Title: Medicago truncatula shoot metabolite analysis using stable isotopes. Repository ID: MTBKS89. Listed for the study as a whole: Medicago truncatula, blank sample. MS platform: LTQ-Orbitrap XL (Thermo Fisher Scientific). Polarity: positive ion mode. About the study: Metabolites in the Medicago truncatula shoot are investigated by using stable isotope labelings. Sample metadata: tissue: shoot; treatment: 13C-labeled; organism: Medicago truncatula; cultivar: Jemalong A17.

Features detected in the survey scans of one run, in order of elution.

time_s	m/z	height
1636	532.316	2.2e5
1636	111.117	2.2e5
1636	980.532	2.1e5
1636	979.530	2.1e5
1636	528.216	2.0e5
1636	978.526	1.9e5
1636	238.074	1.9e5
1636	254.078	1.8e5
1636	258.091	1.8e5
1636	529.219	1.8e5
1636	501.275	1.8e5
1636	486.255	1.5e5
1636	239.077	1.5e5
1636	237.070	1.5e5
1636	1001.512	1.4e5
1636	999.505	1.3e5
1636	527.212	1.3e5
1636	531.312	1.2e5
1638	683.402	1.3e5
1640	695.365	1.5e5
1640	572.249	1.4e5
1642	1014.649	1.9e5
1642	1013.646	1.7e5
1644	597.318	6.0e5
1644	605.283	3.9e5
1644	596.314	3.7e5
1644	606.286	3.6e5
1644	604.280	3.0e5
1644	607.290	2.8e5
1644	595.311	2.7e5
1644	603.276	2.4e5
1644	177.149	2.1e5
1644	594.307	1.8e5
1644	507.386	1.7e5
1644	592.301	1.3e5
1644	593.304	1.3e5
1644	1251.567	1.3e5
1646	556.176	6.5e5
1646	561.193	5.8e5
1646	555.173	3.9e5
1646	562.196	3.9e5
1646	564.203	3.0e5
1646	566.209	3.0e5
1646	563.199	3.0e5
1646	565.206	2.6e5
1646	567.213	2.5e5
1646	569.220	2.4e5
1646	568.216	2.3e5
1646	554.169	2.2e5
1646	594.223	2.1e5
1646	593.220	2.1e5
1646	592.216	1.9e5
1646	595.227	1.7e5
1646	506.382	1.6e5
1646	570.223	1.6e5
1646	508.389	1.4e5
1646	591.213	1.3e5
1651	501.322	3.2e5
1651	663.375	2.4e5
1651	680.402	1.5e5
1651	581.295	1.2e5
1653	1119.524	5.1e5
1653	207.159	4.9e5
1653	1136.551	3.5e5
1653	224.186	2.6e5
1653	585.308	2.5e5
1653	1237.587	2.5e5
1653	584.305	2.2e5
1653	586.312	2.0e5
1653	579.239	1.9e5
1653	587.315	1.6e5
1653	583.302	1.6e5
1653	582.298	1.5e5
1653	229.141	1.4e5
1655	679.370	6.5e5
1655	457.332	6.0e5
1655	825.428	5.5e5
1655	491.271	4.6e5
1655	490.268	4.6e5
1655	1243.538	3.9e5
1655	492.275	3.5e5
1655	811.412	1.9e5
1655	650.768	1.8e5
1655	661.359	1.7e5
1658	489.264	2.6e5
1658	488.261	1.7e5
1660	505.279	2.5e5
1660	506.283	2.4e5
1660	504.276	1.9e5
1660	470.242	1.3e5
1660	471.245	1.3e5
1665	167.013	2.3e5
1667	102.034	3.3e5
1667	290.197	1.2e5
1672	508.298	6.6e5
1672	507.294	6.2e5
1672	509.301	4.2e5
1672	506.291	3.8e5
1672	513.253	2.6e5
1672	505.288	2.3e5
1672	512.250	2.2e5
1672	113.096	1.6e5
1675	974.497	2.7e5
1675	665.391	1.9e5
1677	564.234	5.6e5
1677	763.420	3.1e5
1677	762.417	2.9e5
1677	811.412	2.4e5
1677	1120.555	2.3e5
1677	761.414	2.2e5
1677	1103.529	2.2e5
1677	760.410	1.4e5
1677	571.241	1.3e5
1679	1235.571	1.3e5
1682	1111.495	5.0e5
1682	584.747	4.8e5
1682	1150.687	4.7e5
1682	1148.681	3.8e5
1682	1132.657	3.7e5
1682	1131.654	3.0e5
1682	1147.677	2.9e5
1682	997.605	2.3e5
1682	996.601	2.1e5
1682	1146.674	2.0e5
1682	1130.650	2.0e5
1682	1094.530	2.0e5
1682	995.598	1.7e5
1682	529.425	1.6e5
1682	528.421	1.6e5
1682	1145.671	1.6e5
1682	530.428	1.6e5
1682	861.549	1.5e5
1682	649.396	1.5e5
1682	860.546	1.5e5
1682	527.418	1.5e5
1682	710.474	1.4e5
1682	481.412	1.4e5
1682	122.949	1.4e5
1682	709.471	1.4e5
1682	1128.644	1.3e5
1682	482.416	1.3e5
1682	994.595	1.2e5
1682	1134.571	1.2e5
1682	708.467	1.2e5
1682	1156.646	1.2e5
1684	661.359	2.1e5
1686	858.449	5.2e5
1686	527.168	3.6e5
1686	528.172	3.6e5
1686	529.175	3.1e5
1686	530.178	2.8e5
1686	526.165	2.6e5
1686	531.182	2.1e5
1686	525.162	1.8e5
1686	863.405	1.5e5
1686	540.212	1.5e5
1686	539.209	1.4e5
1686	532.185	1.4e5
1686	541.215	1.3e5
1686	864.469	1.2e5
1691	1119.682	1.3e5
1693	1089.549	6.7e5
1693	492.275	6.1e5
1693	475.249	5.2e5
1693	1075.534	4.0e5
1693	499.238	3.6e5
1693	387.187	3.1e5
1693	498.234	2.9e5
1693	491.272	2.9e5
1693	500.241	2.7e5
1693	386.184	2.6e5
1693	474.246	2.3e5
1693	1119.560	2.3e5
1693	388.191	2.1e5
1693	497.231	2.0e5
1693	1092.560	1.9e5
1693	385.181	1.7e5
1693	221.175	1.6e5
1693	459.245	1.3e5
1696	522.314	2.1e5
1696	521.310	1.7e5
1696	523.317	1.6e5
1698	630.430	1.6e5
1698	631.433	1.4e5
1698	632.437	1.3e5
1698	629.427	1.2e5
1700	976.444	5.7e5
1700	633.365	5.6e5
1700	592.383	5.5e5
1700	591.380	3.0e5
1700	1002.529	2.7e5
1700	590.376	2.0e5
1700	1357.733	1.8e5
1700	589.373	1.3e5
1700	793.402	1.3e5
1702	518.726	7.0e5
1702	649.396	5.5e5
1702	781.438	3.7e5
1702	665.391	3.2e5
1702	485.327	3.0e5
1702	108.278	2.6e5
1702	106.386	2.3e5
1702	635.379	2.0e5
1702	696.397	2.0e5
1702	1041.423	1.9e5
1702	439.321	1.8e5
1702	402.213	1.7e5
1702	421.311	1.5e5
1702	1016.508	1.4e5
1702	401.210	1.4e5
1702	279.108	1.3e5
1702	108.389	1.3e5
1708	973.502	6.7e5
1708	943.492	6.3e5
1708	960.518	3.4e5
1708	1012.633	2.9e5
1708	1011.630	2.5e5
1708	1010.626	2.2e5
1708	1009.623	1.5e5
1708	811.449	1.4e5
1710	1106.540	1.8e5
1710	1089.513	1.3e5
1715	1025.599	1.3e5
1718	195.088	4.5e5
1718	1002.492	3.9e5
1718	512.210	1.6e5
1720	959.523	5.0e5
1720	493.279	1.7e5
1722	167.013	2.3e5
1725	851.427	4.1e5
1725	852.430	3.8e5
1725	850.424	3.3e5
1725	849.420	2.3e5
1725	834.400	1.7e5
1725	835.404	1.7e5
1725	848.417	1.5e5
1725	833.397	1.4e5
1732	747.359	3.8e5
1732	944.450	2.9e5
1732	765.370	2.6e5
1736	575.286	1.4e5
1736	574.282	1.3e5
1738	687.376	6.7e5
1738	686.372	5.0e5
1738	685.369	4.6e5
1738	684.366	4.4e5
1738	973.503	2.6e5
1738	682.359	2.5e5
1738	681.355	2.1e5
1738	680.352	1.9e5
1738	679.349	1.5e5
1738	979.523	1.5e5
1738	676.339	1.3e5
1739	661.288	4.9e5
1739	662.292	4.1e5
1739	683.362	3.3e5
1739	663.295	3.2e5
1739	664.299	3.0e5
1739	236.092	2.2e5
1739	199.057	1.7e5
1739	1118.595	1.5e5
1739	678.345	1.4e5
1739	677.342	1.2e5
1739	669.316	1.2e5
1741	255.081	6.4e5
1741	479.291	6.3e5
1741	876.458	5.4e5
1741	356.146	5.0e5
1741	432.226	4.3e5
1741	665.303	4.1e5
1741	238.074	3.9e5
1741	378.170	3.3e5
1741	237.071	3.0e5
1741	355.143	2.6e5
1741	132.056	2.3e5
1741	430.220	2.2e5
1741	240.081	1.9e5
1741	452.705	1.8e5
1741	209.067	1.7e5
1741	354.139	1.6e5
1741	252.071	1.6e5
1741	473.271	1.6e5
1741	306.137	1.5e5
1741	312.147	1.5e5
1741	470.182	1.4e5
1741	101.042	1.3e5
1741	359.165	1.3e5
1742	861.439	5.8e5
1742	360.160	5.8e5
1742	375.160	5.6e5
1742	475.277	5.6e5
1742	666.307	5.3e5
1742	443.233	5.0e5
1742	860.435	4.6e5
1742	433.230	4.5e5
1742	258.091	4.3e5
1742	254.078	4.2e5
1742	374.157	3.6e5
1742	324.147	3.6e5
1742	255.072	3.5e5
1742	431.223	3.4e5
1742	254.069	3.4e5
1742	239.077	3.4e5
1742	875.455	3.2e5
1742	340.142	3.1e5
1742	325.151	3.0e5
1742	474.274	3.0e5
1742	253.065	2.9e5
1742	859.432	2.9e5
1742	341.146	2.8e5
1742	207.060	2.7e5
1742	208.063	2.6e5
1742	323.144	2.5e5
1742	253.074	2.4e5
1742	687.304	2.4e5
1742	434.233	2.3e5
1742	373.153	2.3e5
1742	688.307	2.3e5
1742	339.139	2.3e5
1742	342.158	2.2e5
1742	686.300	2.2e5
1742	858.429	2.1e5
1742	235.590	2.0e5
1742	133.059	2.0e5
1742	685.297	2.0e5
1742	343.161	1.9e5
1742	206.057	1.9e5
1742	236.067	1.9e5
1742	252.062	1.9e5
1742	256.076	1.8e5
1742	322.141	1.7e5
1742	199.559	1.7e5
1742	342.149	1.7e5
1742	338.136	1.6e5
1742	326.154	1.6e5
1742	885.428	1.6e5
1742	341.154	1.5e5
1742	131.053	1.5e5
1742	471.185	1.5e5
1742	874.452	1.5e5
1742	360.168	1.5e5
1742	361.172	1.5e5
1742	300.111	1.4e5
1742	311.144	1.4e5
1742	429.216	1.3e5
1742	307.140	1.3e5
1742	305.133	1.3e5
1742	313.151	1.3e5
1742	684.294	1.3e5
1742	857.425	1.3e5
1742	372.150	1.2e5
1743	148.051	1.3e5
1743	236.593	1.3e5
1745	235.088	1.7e5
1745	470.173	1.4e5
1745	471.177	1.4e5
1745	198.556	1.3e5
1746	765.371	2.2e5
1746	861.558	1.4e5
1746	862.562	1.3e5
1746	503.338	1.3e5
1746	860.555	1.3e5
1746	863.565	1.2e5
1754	102.034	3.1e5
1756	477.256	7.0e5
1756	476.252	6.4e5
1756	478.259	4.8e5
1756	475.249	4.1e5
1756	493.279	4.0e5
1756	492.276	2.5e5
1756	474.246	1.9e5
1756	221.175	1.3e5
1759	494.282	4.5e5
1759	495.286	3.1e5
1759	499.238	2.1e5
1759	498.234	2.1e5
1759	491.272	1.6e5
1759	500.241	1.6e5
1759	497.231	1.5e5
1761	177.149	6.3e5
1761	1089.550	2.6e5
1761	880.471	1.4e5
1761	881.475	1.3e5
1761	879.468	1.2e5
1765	1117.545	1.6e5
1777	390.235	1.3e5
1777	373.209	1.2e5
1779	388.229	1.9e5
1779	371.202	1.8e5
1779	389.232	1.8e5
1779	372.205	1.7e5
1779	370.199	1.4e5
1779	387.225	1.4e5
1781	449.253	2.4e5
1781	448.249	2.3e5
1781	450.256	2.2e5
1781	447.246	1.7e5
1781	177.149	1.5e5
1781	454.208	1.2e5
1784	527.269	1.5e5
